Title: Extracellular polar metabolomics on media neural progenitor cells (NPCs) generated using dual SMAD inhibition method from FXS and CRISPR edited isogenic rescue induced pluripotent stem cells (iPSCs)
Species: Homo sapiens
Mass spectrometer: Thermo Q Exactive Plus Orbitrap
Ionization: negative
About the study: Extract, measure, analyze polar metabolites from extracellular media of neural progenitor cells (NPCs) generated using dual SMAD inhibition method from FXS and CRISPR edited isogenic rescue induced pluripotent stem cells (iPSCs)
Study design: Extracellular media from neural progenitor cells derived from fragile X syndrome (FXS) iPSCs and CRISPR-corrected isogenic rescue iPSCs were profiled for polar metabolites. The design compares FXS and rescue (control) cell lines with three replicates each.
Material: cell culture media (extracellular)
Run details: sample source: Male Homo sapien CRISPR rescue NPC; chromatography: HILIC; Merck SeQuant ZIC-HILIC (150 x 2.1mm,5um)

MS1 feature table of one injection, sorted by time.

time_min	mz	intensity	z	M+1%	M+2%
2.90	115.014	1.2e5	-	-	-
2.90	137.046	1.2e5	-	-	-
2.90	108.032	1.2e5	-	-	-
2.90	218.104	1.1e5	-	-	-
2.90	147.055	1.1e5	-	-	-
2.90	123.030	1.1e5	-	-	-
2.90	190.061	1.1e5	-	-	-
2.90	218.068	1.1e5	-	-	-
2.90	217.072	1.1e5	-	-	-
2.90	149.054	1.1e5	-	-	-
2.90	123.066	1.1e5	-	-	-
2.90	154.061	1.0e5	-	-	-
2.90	192.077	1.0e5	-	-	-
2.90	126.030	1.0e5	-	-	-
2.90	231.100	1.0e5	-	-	-
2.90	187.081	9.7e4	-	-	-
2.90	149.071	8.9e4	-	-	-
2.90	149.082	8.8e4	-	-	-
2.90	93.044	8.8e4	-	-	-
2.90	187.098	8.7e4	-	-	-
2.90	155.045	8.5e4	-	-	-
2.90	219.088	8.4e4	-	-	-
2.90	180.041	8.4e4	-	-	-
2.90	206.068	8.1e4	-	-	-
2.90	164.065	7.9e4	-	-	-
2.90	214.109	7.7e4	-	-	-
2.90	144.019	7.7e4	-	-	-
2.90	176.065	7.4e4	-	-	-
2.90	149.993	7.4e4	-	-	-
2.90	294.111	6.9e4	-	-	-
2.90	280.095	6.6e4	-	-	-
2.90	238.084	6.6e4	-	-	-
2.90	241.120	6.5e4	-	-	-
2.90	256.095	6.3e4	-	-	-
2.90	127.003	6.2e4	-	-	-
2.90	226.084	6.2e4	-	-	-
2.90	116.042	6.1e4	-	-	-
2.90	84.044	5.9e4	-	-	-
2.90	215.056	5.8e4	-	-	-
2.92	133.013	6.4e5	-	-	-
2.92	98.948	3.7e5	-	-	-
2.92	84.027	8.8e4	-	-	-
2.92	160.070	5.7e4	-	-	-
2.94	94.976	7.9e4	-	-	-
2.94	221.104	6.0e4	-	-	-
2.94	132.048	5.9e4	-	-	-
2.94	294.888	5.5e4	-	-	-
2.97	126.027	8.0e4	-	-	-
2.97	170.081	6.8e4	-	-	-
3.04	79.956	2.9e5	-	-	-
3.04	146.046	9.1e4	-	-	-
3.04	105.018	8.3e4	-	-	-
3.04	139.974	5.7e4	-	-	-
3.04	138.055	5.4e4	-	-	-
3.06	76.003	2.9e5	-	-	-
3.06	174.041	9.9e4	-	-	-
3.06	137.023	9.7e4	-	-	-
3.06	168.049	8.7e4	-	-	-
3.06	187.073	8.6e4	-	-	-
3.06	112.003	8.1e4	-	-	-
3.06	95.060	7.8e4	-	-	-
3.06	219.088	7.6e4	-	-	-
3.06	162.902	7.0e4	-	-	-
3.06	215.056	6.7e4	-	-	-
3.06	106.048	6.7e4	-	-	-
3.06	124.059	6.5e4	-	-	-
3.06	127.003	6.1e4	-	-	-
3.06	117.055	5.4e4	-	-	-
3.09	121.028	3.0e5	-	-	-
3.09	154.983	8.1e4	-	-	-
3.09	308.977	7.2e4	-	-	-
3.09	386.955	7.9e4	1	17	-
3.09	499.150	6.1e4	-	-	-
3.11	604.992	1.9e5	-	-	-
3.11	76.987	8.5e4	-	-	-
3.11	485.134	6.8e4	-	-	-
3.14	109.003	6.4e5	-	-	-
3.14	125.034	6.2e5	-	-	-
3.14	138.066	4.9e5	-	-	-
3.14	729.088	4.0e5	1	49	-
3.14	375.031	3.9e5	1	27	-
3.14	133.059	3.5e5	-	-	-
3.14	94.003	3.4e5	-	-	-
3.14	241.083	2.9e5	-	-	-
3.14	132.019	2.4e5	-	-	-
3.14	352.041	2.3e5	-	-	-
3.14	136.014	1.9e5	-	-	-
3.14	97.003	1.8e5	-	-	-
3.14	104.024	1.7e5	-	-	-
3.14	115.014	1.7e5	-	-	-
3.14	123.030	1.5e5	-	-	-
3.14	367.028	1.4e5	-	-	-
3.14	72.992	1.4e5	-	-	-
3.14	126.929	1.2e5	-	-	-
3.14	154.061	1.2e5	-	-	-
3.14	94.040	1.2e5	-	-	-
3.14	149.054	1.2e5	-	-	-
3.14	189.041	1.2e5	-	-	-
3.14	84.019	1.1e5	-	-	-
3.14	121.003	1.1e5	-	-	-
3.14	180.077	1.0e5	-	-	-
3.14	122.043	9.2e4	-	-	-
3.14	369.043	8.7e4	-	-	-
3.14	139.061	8.3e4	-	-	-
3.14	107.060	7.9e4	-	-	-
3.14	149.082	7.7e4	-	-	-
3.14	73.016	6.9e4	-	-	-
3.14	139.974	6.6e4	-	-	-
3.14	259.095	6.3e4	-	-	-
3.14	239.068	5.9e4	-	-	-
3.14	403.049	5.6e4	-	-	-
3.14	226.092	5.5e4	-	-	-
3.14	527.014	7.8e4	1	35	-
3.16	79.956	4.2e5	-	-	-
3.16	128.926	1.4e5	-	-	-
3.16	137.007	1.2e5	-	-	-
3.16	605.994	6.8e4	1	58	-
3.18	564.137	8.6e4	1	35	-
3.18	149.993	6.3e4	-	-	-
3.18	145.060	6.2e4	-	-	-
3.21	128.927	1.4e5	-	-	-
3.21	415.023	8.0e4	1	19	-
3.21	353.078	7.7e4	-	-	-
3.21	353.013	5.9e4	-	-	-
3.21	391.004	5.6e4	1	21	-
3.23	220.083	6.7e4	-	-	-
3.26	187.081	9.4e4	-	-	-
3.26	170.071	8.7e4	-	-	-
3.26	144.019	7.8e4	-	-	-
3.26	186.041	7.3e4	-	-	-
3.26	245.115	6.4e4	-	-	-
3.26	124.014	6.3e4	-	-	-
3.26	221.067	6.3e4	-	-	-
3.26	207.088	6.1e4	-	-	-
3.28	139.039	6.8e4	-	-	-
3.28	248.582	5.4e4	-	-	-
3.30	165.018	6.3e4	-	-	-
3.33	94.040	1.1e5	-	-	-
3.33	125.071	6.5e4	-	-	-
3.33	137.986	5.6e4	-	-	-
3.35	168.049	8.9e4	-	-	-
3.35	201.124	6.7e4	-	-	-
3.37	79.956	1.6e5	-	-	-
3.37	199.073	1.4e5	-	-	-
3.37	124.990	1.0e5	-	-	-
3.37	217.073	1.0e5	-	-	-
3.37	126.030	6.8e4	-	-	-
3.37	127.003	6.3e4	-	-	-
3.37	141.029	6.2e4	-	-	-
3.37	221.067	5.8e4	-	-	-
3.37	215.056	5.7e4	-	-	-
3.40	76.003	4.5e5	-	-	-
3.40	140.045	1.8e5	-	-	-
3.40	115.014	1.4e5	-	-	-
3.40	137.046	1.3e5	-	-	-
3.40	76.987	1.1e5	-	-	-
3.40	79.029	1.1e5	-	-	-
3.40	197.082	1.0e5	-	-	-
3.40	123.030	9.9e4	-	-	-
3.40	154.061	9.2e4	-	-	-
3.40	73.016	8.7e4	-	-	-
3.40	123.066	8.4e4	-	-	-
3.40	149.054	7.4e4	-	-	-
3.40	189.089	7.2e4	-	-	-
3.40	215.068	7.1e4	-	-	-
3.40	168.041	6.1e4	-	-	-
3.40	134.054	5.3e4	-	-	-
3.42	123.901	1.2e5	-	-	-
3.42	157.086	6.6e4	-	-	-
3.45	139.075	6.1e4	-	-	-
3.45	132.867	5.9e4	-	-	-
3.47	183.066	5.3e5	1	13	-
3.47	111.044	8.6e4	-	-	-
3.47	175.025	6.9e4	-	-	-
3.47	181.061	6.2e4	-	-	-
3.47	96.968	5.6e4	-	-	-
3.49	106.980	5.4e5	-	-	-
3.49	174.022	1.4e5	-	-	-
3.49	157.991	1.3e5	-	-	-
3.49	213.012	9.1e4	-	-	-
3.49	135.038	6.5e4	-	-	-
3.52	174.961	8.2e4	-	-	-
3.52	114.001	7.7e4	-	-	-
3.54	208.065	1.3e5	-	-	-
3.54	157.086	7.4e4	-	-	-
3.57	93.044	1.9e5	-	-	-
3.57	170.046	1.2e5	-	-	-
3.57	213.077	1.1e5	-	-	-
3.57	238.084	8.6e4	-	-	-
3.57	149.071	8.6e4	-	-	-
3.57	121.059	8.3e4	-	-	-
3.57	106.048	7.8e4	-	-	-
3.57	174.041	7.6e4	-	-	-
3.57	226.084	6.8e4	-	-	-
3.57	215.068	6.7e4	-	-	-
3.57	187.098	6.6e4	-	-	-
3.57	164.065	6.3e4	-	-	-
3.57	167.045	6.3e4	-	-	-
3.57	72.008	6.1e4	-	-	-
3.57	99.055	5.9e4	-	-	-
3.57	139.039	5.8e4	-	-	-
3.59	203.001	5.4e5	-	-	-
3.59	151.006	8.5e4	-	-	-
3.59	117.055	8.0e4	-	-	-
3.61	137.035	6.8e5	1	7	-
3.61	87.044	5.0e5	-	-	-
3.61	162.959	6.5e4	-	-	-
3.61	124.059	5.7e4	-	-	-
3.61	114.934	5.6e4	-	-	-
3.66	305.081	5.7e4	-	-	-
3.69	94.037	5.8e4	-	-	-
3.69	168.058	5.8e4	-	-	-
3.69	165.018	5.7e4	-	-	-
3.71	228.033	1.7e5	1	9	-
3.71	350.018	1.7e5	1	17	6
3.71	306.011	7.6e4	-	-	-
3.71	349.021	5.6e4	-	-	-
3.73	152.001	5.2e5	-	-	-
3.73	345.126	4.6e5	1	17	-
3.73	138.055	3.0e5	-	-	-
3.73	122.060	1.9e5	-	-	-
3.73	204.043	7.5e4	-	-	-
3.73	126.027	6.7e4	-	-	-
3.73	427.995	5.9e4	1	20	-
3.74	344.130	1.2e5	-	-	-
3.76	166.050	5.2e5	-	-	-
3.76	104.024	1.2e5	-	-	-
3.76	158.054	1.1e5	-	-	-
3.76	136.039	1.1e5	-	-	-
3.76	201.089	1.0e5	-	-	-
3.76	218.104	8.7e4	-	-	-
3.76	187.098	8.1e4	-	-	-
3.76	192.077	6.9e4	-	-	-
3.76	186.041	6.8e4	-	-	-
3.76	174.041	6.3e4	-	-	-
3.76	215.057	6.1e4	-	-	-
3.76	112.003	5.7e4	-	-	-
3.78	204.052	8.3e4	-	-	-
3.78	154.050	7.5e4	-	-	-
3.78	122.054	7.3e4	-	-	-
3.78	143.070	7.2e4	-	-	-
3.81	167.053	6.4e4	-	-	-
3.81	132.867	5.9e4	-	-	-
3.81	148.039	5.9e4	-	-	-
3.83	168.049	9.3e4	-	-	-
3.83	257.078	7.4e4	-	-	-
3.83	155.070	6.8e4	-	-	-
3.83	154.983	6.3e4	-	-	-
3.85	162.959	6.9e4	-	-	-
3.85	117.054	6.7e4	-	-	-
3.88	265.050	1.3e5	1	7	-
3.88	255.089	9.8e4	-	-	-
3.90	234.932	6.8e4	-	-	-
3.90	160.070	6.1e4	-	-	-
3.92	136.990	4.5e5	-	-	-
3.92	137.046	1.0e5	-	-	-
3.92	135.038	8.0e4	-	-	-
3.92	155.045	7.9e4	-	-	-
3.92	123.066	7.9e4	-	-	-
3.92	73.016	6.6e4	-	-	-
3.92	144.019	6.0e4	-	-	-
3.92	207.088	5.8e4	-	-	-
3.92	127.014	5.5e4	-	-	-
3.95	179.034	6.6e4	-	-	-
3.95	107.060	5.9e4	-	-	-
3.97	103.998	1.1e5	-	-	-
3.97	235.953	5.7e4	-	-	-
4.00	164.034	7.7e4	-	-	-
4.02	208.934	3.2e5	-	-	-
4.02	250.003	7.2e4	-	-	-
4.02	139.974	7.0e4	-	-	-
4.02	158.126	5.7e4	-	-	-
4.04	157.086	8.7e4	-	-	-
4.04	154.086	8.6e4	-	-	-
4.04	94.976	8.3e4	-	-	-
4.07	76.003	3.0e5	-	-	-
4.07	152.045	3.0e5	-	-	-
4.07	123.019	2.9e5	-	-	-
4.07	166.061	2.4e5	-	-	-
4.07	147.030	2.4e5	-	-	-
4.07	203.093	2.2e5	-	-	-
4.07	142.040	1.9e5	-	-	-
4.07	151.061	1.8e5	-	-	-
4.07	98.035	1.8e5	-	-	-
4.07	199.073	1.7e5	-	-	-
4.07	155.035	1.7e5	-	-	-
4.07	97.003	1.7e5	-	-	-
4.07	255.100	1.7e5	-	-	-
4.07	176.082	1.6e5	-	-	-
4.07	188.093	1.5e5	-	-	-
4.07	137.046	1.3e5	-	-	-
4.07	201.089	1.2e5	-	-	-
4.07	162.041	1.2e5	-	-	-
4.07	147.055	1.2e5	-	-	-
4.07	94.040	1.2e5	-	-	-
4.07	212.057	1.2e5	-	-	-
4.07	115.029	1.2e5	-	-	-
4.07	178.073	1.1e5	-	-	-
4.07	187.073	1.1e5	-	-	-
4.07	123.030	1.1e5	-	-	-
4.07	121.003	1.1e5	-	-	-
4.07	149.054	9.9e4	-	-	-
4.07	135.038	9.8e4	-	-	-
4.07	165.066	9.8e4	-	-	-
4.07	95.060	9.8e4	-	-	-
4.07	189.041	9.5e4	-	-	-
4.07	197.082	9.5e4	-	-	-
4.07	146.046	9.4e4	-	-	-
4.07	125.071	9.0e4	-	-	-
4.07	219.088	8.7e4	-	-	-
4.07	187.098	8.5e4	-	-	-
4.07	149.082	8.5e4	-	-	-
4.07	231.100	7.8e4	-	-	-
4.07	180.041	7.6e4	-	-	-
4.07	122.054	7.6e4	-	-	-
4.07	126.030	7.5e4	-	-	-
4.07	220.084	7.0e4	-	-	-
4.07	244.120	6.9e4	-	-	-
4.07	231.088	6.9e4	-	-	-
4.07	206.046	6.8e4	-	-	-
4.07	268.095	6.6e4	-	-	-
4.07	189.089	6.6e4	-	-	-
4.07	226.084	6.2e4	-	-	-
4.07	167.045	5.8e4	-	-	-
4.07	137.986	5.8e4	-	-	-
4.07	153.066	5.6e4	-	-	-
4.09	99.019	6.6e5	-	-	-
4.09	94.003	3.3e5	-	-	-
4.09	104.024	1.6e5	-	-	-
4.09	100.998	1.4e5	-	-	-
4.09	100.003	1.3e5	-	-	-
4.09	141.066	1.3e5	-	-	-
4.09	84.019	1.2e5	-	-	-
4.09	79.029	1.2e5	-	-	-
4.09	117.045	1.2e5	-	-	-
4.09	137.071	1.1e5	-	-	-
4.09	108.032	1.1e5	-	-	-
4.09	180.077	9.9e4	-	-	-
4.09	207.088	8.1e4	-	-	-
4.09	92.013	6.2e4	-	-	-
4.12	258.921	5.7e4	-	-	-
4.14	200.002	6.9e4	-	-	-
4.14	262.086	6.0e4	-	-	-
4.16	120.995	6.0e5	-	-	-
4.16	166.017	2.1e5	-	-	-
4.16	94.982	8.9e4	-	-	-
4.16	156.066	8.0e4	-	-	-
4.16	187.108	7.6e4	-	-	-
4.16	148.039	5.6e4	-	-	-
4.19	215.093	1.1e5	-	-	-
4.19	187.073	8.8e4	-	-	-
4.19	106.036	8.7e4	-	-	-
4.19	92.032	8.2e4	-	-	-
4.19	174.041	7.0e4	-	-	-
4.19	160.070	6.6e4	-	-	-
4.19	263.105	5.6e4	1	20	-
4.21	113.023	6.2e5	-	-	-
4.21	204.052	6.8e4	-	-	-
4.21	149.082	6.5e4	-	-	-
4.24	103.002	6.3e4	-	-	-
4.24	175.025	5.7e4	-	-	-
4.24	153.066	5.6e4	-	-	-
4.26	229.084	1.6e5	-	-	-
4.26	172.051	1.3e5	-	-	-
4.26	119.043	1.3e5	-	-	-
4.26	222.097	1.1e5	1	9	-
4.26	146.045	1.1e5	-	-	-
4.26	394.066	9.8e4	1	16	-
4.26	187.081	8.9e4	-	-	-
4.26	227.068	8.8e4	-	-	-
4.26	258.100	7.2e4	-	-	-
4.26	208.062	6.6e4	-	-	-
4.26	239.068	6.3e4	-	-	-
4.26	271.095	5.4e4	-	-	-
4.26	400.112	8.8e4	1	17	-
4.28	194.939	1.8e5	-	-	-
4.28	281.108	1.7e5	-	-	-
4.28	472.044	6.5e4	1	24	-
4.28	206.046	6.4e4	-	-	-
4.28	162.959	6.1e4	-	-	-
4.31	132.011	1.2e5	-	-	-
4.31	100.003	1.0e5	-	-	-
4.31	168.041	5.9e4	-	-	-
4.31	224.005	5.5e4	-	-	-
4.33	112.970	1.4e5	-	-	-
4.36	249.055	4.4e5	1	11	7
4.36	170.081	7.5e4	-	-	-
4.36	108.995	6.1e4	-	-	-
4.38	131.034	6.8e5	-	-	-
4.40	124.006	9.0e4	-	-	-
4.40	94.982	8.2e4	-	-	-
4.40	221.060	6.7e4	-	-	-
4.43	146.081	2.7e5	-	-	-
4.43	437.214	2.6e5	1	20	-
4.43	219.044	7.0e4	-	-	-
4.43	322.077	7.5e4	1	13	-
4.45	392.069	5.9e5	1	16	-
4.45	470.046	2.8e5	-	-	-
4.45	452.036	8.4e4	1	24	12
4.45	254.016	5.8e4	-	-	-
